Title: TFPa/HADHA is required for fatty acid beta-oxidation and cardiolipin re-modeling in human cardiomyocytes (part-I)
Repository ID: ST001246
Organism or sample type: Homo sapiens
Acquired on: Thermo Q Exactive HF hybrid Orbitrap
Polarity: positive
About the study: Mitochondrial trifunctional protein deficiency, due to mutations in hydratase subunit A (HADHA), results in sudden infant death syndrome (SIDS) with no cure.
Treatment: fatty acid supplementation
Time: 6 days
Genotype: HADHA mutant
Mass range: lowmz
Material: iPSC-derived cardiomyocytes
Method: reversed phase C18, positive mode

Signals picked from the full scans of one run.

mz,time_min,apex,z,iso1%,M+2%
317.115,3.04,3.2e5,-,-,-
466.410,3.04,3.0e5,1,27,-
326.223,3.04,1.9e5,-,-,-
579.292,3.04,1.6e5,1,27,-
164.930,3.05,2.5e5,-,-,-
206.894,3.05,1.7e5,-,-,-
216.923,3.05,4.2e5,-,-,-
439.318,3.05,2.4e5,-,-,-
422.384,3.05,2.3e5,1,17,-
381.283,3.05,1.7e5,-,-,-
226.951,3.06,3.1e5,-,-,-
164.920,3.06,2.1e5,-,-,-
431.313,3.07,2.9e5,-,-,-
329.352,3.08,8.0e5,-,-,-
214.099,3.08,6.0e5,-,-,-
344.327,3.08,3.4e5,-,-,-
378.358,3.08,1.9e5,-,-,-
196.180,3.08,1.8e5,-,-,-
589.564,3.08,9.2e5,-,-,-
325.321,3.09,1.0e6,-,-,-
344.352,3.09,4.2e5,-,-,-
130.161,3.09,2.6e5,-,-,-
301.321,3.09,2.1e5,-,-,-
156.113,3.10,1.1e6,-,-,-
129.102,3.10,5.9e5,-,-,-
421.319,3.10,4.2e5,-,-,-
682.598,3.10,3.5e5,-,-,-
140.068,3.10,3.4e5,-,-,-
139.123,3.10,2.9e5,-,-,-
537.209,3.10,2.9e5,-,-,-
539.207,3.10,2.0e5,-,-,-
489.280,3.11,1.7e6,1,29,-
236.167,3.11,1.0e6,-,-,-
387.279,3.11,5.3e5,-,-,-
560.400,3.11,3.9e5,-,-,-
557.267,3.11,1.8e5,-,-,-
206.089,3.12,6.2e5,-,-,-
541.248,3.12,2.5e5,-,-,-
196.159,3.12,1.7e5,-,-,-
443.348,3.13,1.0e6,1,30,-
